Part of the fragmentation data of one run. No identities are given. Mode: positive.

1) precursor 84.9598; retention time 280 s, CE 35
79.5861:100 55.6306:94 54.7466:99

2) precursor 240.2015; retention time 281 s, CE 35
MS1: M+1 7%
240.2027:100 213.0934:62 104.9895:59 99.9726:54

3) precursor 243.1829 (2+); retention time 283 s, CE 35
345.2401:28 302.1971:13 243.1837:47 202.1080:50 193.6408:14 193.1391:73 145.0501:22 123.1173:25 102.0918:100 85.0652:15 84.0813:15 81.0703:23 62.0603:11 57.0703:15

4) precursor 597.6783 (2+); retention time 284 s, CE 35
605.2783:38 516.2316:26 462.2224:15 396.1797:15 395.6778:63 302.1358:27 239.1035:15 186.0765:31 173.0927:61 168.0660:18 144.0659:23 138.0554:100 128.0713:17 97.0289:58

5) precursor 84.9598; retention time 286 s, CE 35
72.3115:82 69.4401:78 62.4609:85 58.6374:86 56.9650:100 56.0148:77 51.8597:74 50.5905:68

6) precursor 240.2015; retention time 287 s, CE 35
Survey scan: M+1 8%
146.8162:79 128.7879:90 126.8612:74 119.5764:86 87.2129:89 85.7778:84 73.2913:75 70.0192:100 58.3532:75 54.1918:91

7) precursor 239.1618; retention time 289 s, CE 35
239.1626:100 161.0908:31 127.0179:37 95.9056:34 95.0856:41 76.9606:38 73.0472:44 52.9194:39

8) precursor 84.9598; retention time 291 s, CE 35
82.0630:78 81.0996:86 78.3178:86 59.1627:100

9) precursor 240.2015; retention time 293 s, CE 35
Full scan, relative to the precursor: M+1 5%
228.3545:96 168.0083:100 102.2073:81 86.6036:91 84.1599:79 73.3454:75 69.1720:93 68.3297:79 63.6968:74 54.2080:99

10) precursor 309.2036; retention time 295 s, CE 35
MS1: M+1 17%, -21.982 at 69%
309.2040:100 135.0150:14 86.0967:15 50.0441:19

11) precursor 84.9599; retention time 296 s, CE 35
62.4117:91 56.9650:91 56.6734:100 53.8626:92 52.0684:93 51.0375:94

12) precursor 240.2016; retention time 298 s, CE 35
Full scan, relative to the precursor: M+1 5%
191.8100:29 178.7913:26 173.5360:100 126.3598:30 122.3660:29 116.2100:26 83.3892:24 72.3567:28 65.1854:29 53.1149:23 51.4055:26

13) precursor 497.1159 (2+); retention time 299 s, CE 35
566.1970:22 464.1264:5 437.1538:29 429.0398:5 428.0384:38 348.0711:23 293.0999:14 261.1281:8 177.0338:9 173.5591:6 173.5492:16 159.0593:9 136.0623:100 97.0290:5

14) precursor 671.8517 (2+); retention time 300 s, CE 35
671.8547:100 619.8386:20 619.3326:36 617.2170:17 566.2773:21 565.7794:19 230.1150:28 226.1189:21 217.0832:19 213.1602:39 185.1655:75 106.0503:17 86.0970:80 72.0810:29

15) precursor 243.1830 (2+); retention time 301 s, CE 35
424.3071:5 303.2010:5 302.1973:33 243.1837:37 128.1075:5 123.1173:29 103.0952:4 102.0918:100 95.0860:4 84.0812:11 81.0703:18 67.0546:3 62.0604:14 58.0656:3

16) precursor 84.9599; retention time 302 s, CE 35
80.7397:100 54.1848:97

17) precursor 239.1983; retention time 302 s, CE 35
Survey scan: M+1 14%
239.1991:100 225.0606:11 183.8913:9 166.0889:10 120.0818:9 115.8650:10 79.0546:11 69.9681:9

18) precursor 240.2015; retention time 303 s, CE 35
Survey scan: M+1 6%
224.9506:85 221.2617:100 101.1077:74 98.1193:73

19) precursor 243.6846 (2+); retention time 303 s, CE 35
424.3091:7 303.2008:6 302.1972:30 243.6856:11 128.1074:5 123.1173:29 103.0951:6 102.0918:100 95.0857:4 86.0968:3 84.0812:10 81.0703:17 67.0546:2 62.0604:13

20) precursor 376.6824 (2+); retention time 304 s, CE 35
509.2741:47 367.1916:20 360.1588:36 359.6563:67 338.6522:20 216.0983:31 129.1027:79 120.0812:100 102.0554:22 87.0558:68 84.0812:82 84.0447:37 76.0398:65 72.0811:26

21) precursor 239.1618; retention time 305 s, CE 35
239.1620:100 177.0881:41 146.9939:40 111.0540:41 106.1439:44 91.0576:54 71.9717:40 70.9915:41 69.0702:47 65.9985:42 50.9206:44

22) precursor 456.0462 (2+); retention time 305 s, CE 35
746.1898:23 678.5803:25 656.6095:23 573.7291:24 476.7398:28 404.0888:34 388.7888:23 239.1988:56 173.5361:45 164.6774:23 159.0592:26 149.9981:35 149.9815:24 136.0625:100

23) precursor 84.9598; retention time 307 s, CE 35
80.7097:100 58.4833:81 56.9651:96 52.4933:76 51.5123:74

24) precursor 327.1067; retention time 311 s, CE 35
306.7346:2 273.9537:2 153.0606:48 153.0541:16 152.0572:100 135.0304:3 113.0856:2 98.9845:4

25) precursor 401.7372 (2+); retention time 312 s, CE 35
605.3730:17 604.3708:17 505.2989:18 401.7388:42 351.7154:43 351.2155:62 242.1148:18 173.5342:26 169.1341:25 147.1131:17 84.0811:18 74.0603:36 72.0810:34 70.0656:100

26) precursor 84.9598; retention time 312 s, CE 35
66.8729:94 64.3243:99 57.3514:96 55.3322:91 52.2590:100 52.1326:91

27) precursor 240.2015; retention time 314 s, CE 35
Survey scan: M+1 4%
240.2024:100 207.1390:57 185.9474:56 122.0209:54 94.0072:51

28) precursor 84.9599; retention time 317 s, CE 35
74.5976:78 55.4002:78 53.0494:100

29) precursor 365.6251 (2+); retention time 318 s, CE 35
454.1492:10 297.1110:13 214.0722:8 201.1236:5 179.0765:7 178.0730:100 168.0664:13 163.0562:7 148.0612:12 148.0392:4 130.0504:33 120.0450:11 102.0554:24 84.0448:54

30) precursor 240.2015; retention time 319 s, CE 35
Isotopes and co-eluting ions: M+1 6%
240.2024:95 173.5472:100 157.3135:49 151.6005:54 142.9637:50 133.6638:53 123.5142:52 112.1167:52 104.1529:52 92.3190:54 91.7363:51 84.6992:51 63.1198:48 55.4971:48

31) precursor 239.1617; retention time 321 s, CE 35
239.1625:100 147.8489:22 92.1170:23 91.0575:31 73.0470:26 69.9860:26 54.0447:25

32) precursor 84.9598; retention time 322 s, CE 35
60.3556:99 59.0449:86 58.6252:86 58.0082:87 57.6953:83 55.7553:81 54.5171:90 53.0307:100

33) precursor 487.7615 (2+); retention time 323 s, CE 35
760.3853:19 487.7618:12 215.1400:42 201.0876:9 188.1478:9 187.1447:100 186.0876:9 169.0608:8 148.0609:9 129.1027:24 101.0712:15 86.0968:25 84.0448:9 72.0810:8

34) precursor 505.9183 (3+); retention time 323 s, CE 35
1095.6134:18 803.8214:18 702.3295:27 701.8338:42 682.9811:18 644.8213:28 644.3198:54 552.2761:22 535.9760:17 505.9208:47 183.1867:17 117.1613:18 86.0970:100 79.7458:17

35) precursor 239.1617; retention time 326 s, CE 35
239.1626:100 90.9492:35 77.0880:37 73.0470:30 65.0145:31

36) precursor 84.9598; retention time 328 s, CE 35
78.5097:59 66.8805:68 64.8250:64 58.7118:72 56.9649:100 50.0921:76

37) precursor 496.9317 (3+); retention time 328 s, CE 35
671.8643:28 621.3399:27 620.8394:51 496.9329:16 490.9288:15 249.1247:20 221.1288:28 176.1075:28 173.1293:18 147.0768:38 130.0502:31 120.0813:100 84.0447:23 72.0810:14

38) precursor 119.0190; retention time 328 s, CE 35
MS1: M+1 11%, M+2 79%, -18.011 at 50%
91.0545:100 89.0126:67 77.9123:63 72.6233:59 59.7409:79 59.5292:60 51.7873:66

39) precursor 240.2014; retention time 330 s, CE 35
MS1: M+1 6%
240.2028:100 186.0206:61 165.1740:69 160.8299:56

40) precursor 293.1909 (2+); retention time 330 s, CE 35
402.2131:11 324.2183:14 293.1926:42 202.1081:66 193.6406:19 193.1393:100 173.5351:12 149.0240:40 145.0502:29 123.1174:48 102.0918:82 84.0810:15 81.0704:32 59.0494:14

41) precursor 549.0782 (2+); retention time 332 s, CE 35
670.1236:10 590.1572:19 572.1438:10 549.0804:38 531.9614:8 500.0927:10 451.9967:7 428.0373:25 410.0282:13 330.0607:15 312.0499:10 177.0338:7 159.0592:11 136.0623:100

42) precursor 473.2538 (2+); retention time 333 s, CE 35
734.3559:8 733.3503:32 618.3227:13 517.2750:10 473.2556:7 464.2514:6 328.1887:5 254.1259:9 213.1605:27 185.1655:54 115.0508:5 86.0969:100 72.0812:24 70.0655:5

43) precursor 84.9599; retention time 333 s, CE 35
82.8758:100 64.0270:89 62.0333:92 62.0254:97

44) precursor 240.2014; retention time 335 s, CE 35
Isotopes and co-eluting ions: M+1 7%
227.4228:53 192.8293:45 182.3645:42 181.8136:45 173.5352:100 169.2663:43 165.6401:40 108.3505:52 80.4936:44 74.0907:47 67.7703:42 58.7551:54 57.5525:62

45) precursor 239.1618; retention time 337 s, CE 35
239.1627:100 221.0851:44 191.0923:33 175.8582:32 159.1510:37 154.0789:31 73.0471:78 69.9090:37

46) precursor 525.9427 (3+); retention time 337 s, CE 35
1335.8802:14 672.3652:14 671.8624:57 671.3621:88 620.8356:20 520.2756:42 519.9434:45 246.1566:18 235.1080:16 207.1132:100 173.1288:28 147.0768:21 120.0810:32 87.0559:15

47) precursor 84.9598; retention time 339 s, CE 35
83.2797:92 79.2028:86 74.1195:92 70.3411:86 67.7910:100 55.0338:77

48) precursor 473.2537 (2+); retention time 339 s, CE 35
908.3827:12 746.5846:14 464.2481:14 439.2805:12 213.1606:26 185.1651:31 173.5340:22 136.0761:15 113.2424:14 86.0969:100 72.0811:24 69.2171:13 61.5119:13 57.1129:11

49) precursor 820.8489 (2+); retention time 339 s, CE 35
1319.6705:9 1057.9906:7 719.3099:33 534.2418:34 391.1845:24 302.1353:37 301.1409:14 262.1409:38 244.1303:8 239.1032:20 199.1081:11 173.0927:100 138.0553:19 128.0712:33

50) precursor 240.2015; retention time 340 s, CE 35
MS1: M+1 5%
240.2016:72 173.5354:100 150.2674:53 122.7111:50 107.5423:48 91.3786:53 88.5065:50 87.3243:61 67.4309:50 54.7979:46

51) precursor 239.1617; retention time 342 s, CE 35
239.1625:100 160.8638:25 90.0701:26 51.9070:24

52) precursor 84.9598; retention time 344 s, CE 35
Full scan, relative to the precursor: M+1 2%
64.6832:86 56.9650:85 51.2929:100 50.4370:97

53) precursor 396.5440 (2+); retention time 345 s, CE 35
549.9753:7 531.9644:8 396.5453:5 318.8974:10 243.1170:10 149.9945:9 149.9847:6 137.0653:5 136.0623:100 132.0479:6 114.0375:12 104.8380:5 98.0242:6 95.0495:5

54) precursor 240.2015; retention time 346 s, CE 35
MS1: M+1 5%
112.9412:91 83.0824:100 69.0936:93 63.0507:95

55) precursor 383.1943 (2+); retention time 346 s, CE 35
622.6207:16 610.3084:15 551.2520:61 498.1719:15 355.1067:16 215.1400:29 187.1448:100 173.5473:32 129.1026:43 101.0712:20 89.3314:15 86.8646:15 74.0604:30 62.9844:15

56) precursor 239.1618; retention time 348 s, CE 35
239.1628:100 185.1226:21 136.9485:20 90.0817:24

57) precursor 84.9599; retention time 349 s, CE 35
80.4114:100 71.1768:72 66.7954:81 62.1523:74 59.6493:75 58.7409:84 55.3797:70 55.2862:76

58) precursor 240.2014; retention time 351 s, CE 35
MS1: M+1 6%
234.8911:94 159.4171:91 131.8821:88 80.7076:90 77.7471:92 75.1630:80 66.7785:100 64.0016:84 61.2174:81 51.8391:75

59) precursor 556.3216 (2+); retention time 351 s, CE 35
655.3771:5 556.3240:100 547.3195:5 540.3164:9 449.2574:5 231.0980:6 226.1562:7 215.1397:6 197.1290:9 129.1024:10 116.0711:23 86.0970:27 84.0810:8 70.0654:10

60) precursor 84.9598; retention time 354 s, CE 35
67.5123:90 63.2177:100 53.9423:98

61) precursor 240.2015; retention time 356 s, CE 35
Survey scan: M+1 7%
240.2027:100 213.8029:40 180.2208:39 164.1213:44 67.0331:35

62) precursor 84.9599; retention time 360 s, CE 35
78.4373:84 67.8056:90 60.1450:100 59.9553:92 59.5537:88 56.9650:98

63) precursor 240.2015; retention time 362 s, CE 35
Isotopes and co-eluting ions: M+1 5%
240.2026:100 172.0772:55 115.9259:61 64.0622:59 63.9470:62

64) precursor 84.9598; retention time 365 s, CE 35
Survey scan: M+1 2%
71.3346:82 68.4149:100 61.4270:79 51.1181:73

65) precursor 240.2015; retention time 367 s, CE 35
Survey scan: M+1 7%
240.2024:100 108.9871:43 97.1055:42 69.9226:57

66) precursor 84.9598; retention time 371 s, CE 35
73.4338:100 61.3310:97

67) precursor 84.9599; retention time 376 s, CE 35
77.3884:82 71.2827:94 58.4472:91 58.3175:100 54.6328:86 52.0599:86

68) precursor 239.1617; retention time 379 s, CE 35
239.1625:100 190.0834:36 144.9814:37 91.0578:47 84.9600:33 80.0423:31 59.9396:32 57.0702:42 50.0522:39

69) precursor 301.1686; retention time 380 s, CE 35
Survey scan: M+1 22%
301.1699:100 166.8414:27 86.0969:31 84.9600:55

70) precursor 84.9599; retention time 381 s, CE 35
81.9359:84 76.4861:100 69.7153:85 60.0894:80 55.0783:74 52.2538:80

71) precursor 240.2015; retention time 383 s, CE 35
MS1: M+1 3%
240.2034:100 145.5717:47 137.4313:43 115.1690:48 114.4351:41 93.5611:47 73.1494:46 72.0766:44 71.1301:37 68.4347:43 65.5647:48 57.8108:39 52.9248:41 51.6450:39

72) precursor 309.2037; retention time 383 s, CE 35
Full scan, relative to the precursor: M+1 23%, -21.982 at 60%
309.2049:100 307.2240:11 179.2102:10 86.0969:14 85.9640:11 84.0812:11 80.9481:13 73.8769:12 59.9621:13

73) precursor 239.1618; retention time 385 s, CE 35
239.1627:100 222.8683:21 156.1926:20 111.1418:20 89.0602:21 81.9999:19 71.9940:17

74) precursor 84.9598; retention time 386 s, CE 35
81.2668:100 55.6316:90 52.6411:93 52.0247:93 50.2202:86

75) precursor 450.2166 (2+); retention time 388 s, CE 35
752.3600:4 638.3177:10 509.2740:5 450.2186:13 441.7053:6 408.2263:4 398.7051:4 262.1194:10 245.0929:5 217.0977:11 129.1028:23 121.0845:7 120.0813:100 84.0812:14

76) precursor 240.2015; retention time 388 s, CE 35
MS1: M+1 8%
240.2025:100 188.7909:50 168.0164:49 64.9700:55

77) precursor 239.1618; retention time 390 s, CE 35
239.1629:100 228.2203:26 227.0228:32 146.8551:25 133.0864:31 73.0471:44 67.0546:28 55.0071:26

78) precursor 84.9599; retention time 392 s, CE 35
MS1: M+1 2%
78.4340:88 70.6563:96 66.4648:100 65.5120:96 56.9650:99

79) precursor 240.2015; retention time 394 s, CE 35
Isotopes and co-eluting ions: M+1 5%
240.2020:100 209.1561:71 206.0341:63 79.0157:64 76.9385:69

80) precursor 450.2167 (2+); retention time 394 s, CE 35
709.1147:12 617.2087:18 570.9296:12 518.2167:12 384.3837:13 345.4071:12 291.3896:12 282.5231:12 129.1027:26 120.0813:100 109.2440:12 84.0810:14 61.9396:12 50.9328:12

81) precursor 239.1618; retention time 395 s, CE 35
239.1628:100 203.0140:29 165.8150:22 92.1043:25 90.0641:19 87.9714:20 83.8883:21 73.0471:26

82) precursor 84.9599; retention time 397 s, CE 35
82.0606:100 55.5213:97

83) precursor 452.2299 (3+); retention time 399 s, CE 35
621.3019:18 588.2827:19 446.5602:24 374.1844:26 343.1700:26 227.1147:27 156.0775:100 129.1027:56 120.0813:27 110.0719:65 86.0969:96 84.0811:38 72.0812:31 70.0655:79

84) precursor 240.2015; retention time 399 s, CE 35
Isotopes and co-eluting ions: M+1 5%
240.2025:100 177.8570:42 140.9562:47 108.1196:39 65.9321:42

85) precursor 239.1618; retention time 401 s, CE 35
239.1627:100 184.1020:20 154.0743:24 146.1896:23 129.8621:20 73.0470:34

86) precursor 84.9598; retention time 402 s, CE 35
66.0692:100 64.8289:94 50.7096:92

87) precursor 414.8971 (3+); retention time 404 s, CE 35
556.8242:37 556.3245:53 500.2834:65 499.7825:88 231.0989:45 217.1378:91 172.1159:51 129.1026:34 116.0711:90 104.0533:100 86.0969:63 84.0810:37 70.0655:61 61.0109:29

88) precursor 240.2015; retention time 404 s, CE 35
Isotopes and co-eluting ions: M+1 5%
240.2034:100 225.8855:62 85.1014:56 61.0658:55 58.0297:71

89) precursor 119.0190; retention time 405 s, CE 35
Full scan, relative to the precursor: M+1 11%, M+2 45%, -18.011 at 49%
105.0038:74 91.0547:100 72.0809:99 50.0520:68 50.0373:61

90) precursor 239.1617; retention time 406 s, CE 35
239.1624:100 100.0288:26 94.0889:26 73.0473:26 61.0202:28 50.0281:26

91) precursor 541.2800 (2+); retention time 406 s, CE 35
835.4189:13 541.2820:43 532.2773:20 481.7522:13 420.2092:24 361.1881:12 247.1452:28 219.1500:62 186.1243:25 129.1028:45 120.0813:100 86.0970:14 84.0810:11 72.0812:84

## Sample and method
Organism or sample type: Vibrio cholerae
Acquired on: Thermo Fusion Orbitrap
Study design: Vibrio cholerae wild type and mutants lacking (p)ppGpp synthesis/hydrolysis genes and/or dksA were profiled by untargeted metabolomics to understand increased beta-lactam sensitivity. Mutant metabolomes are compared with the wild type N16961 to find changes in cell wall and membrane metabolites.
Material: bacterial cells
Strain: N16961 background
Method: rp pos
Sample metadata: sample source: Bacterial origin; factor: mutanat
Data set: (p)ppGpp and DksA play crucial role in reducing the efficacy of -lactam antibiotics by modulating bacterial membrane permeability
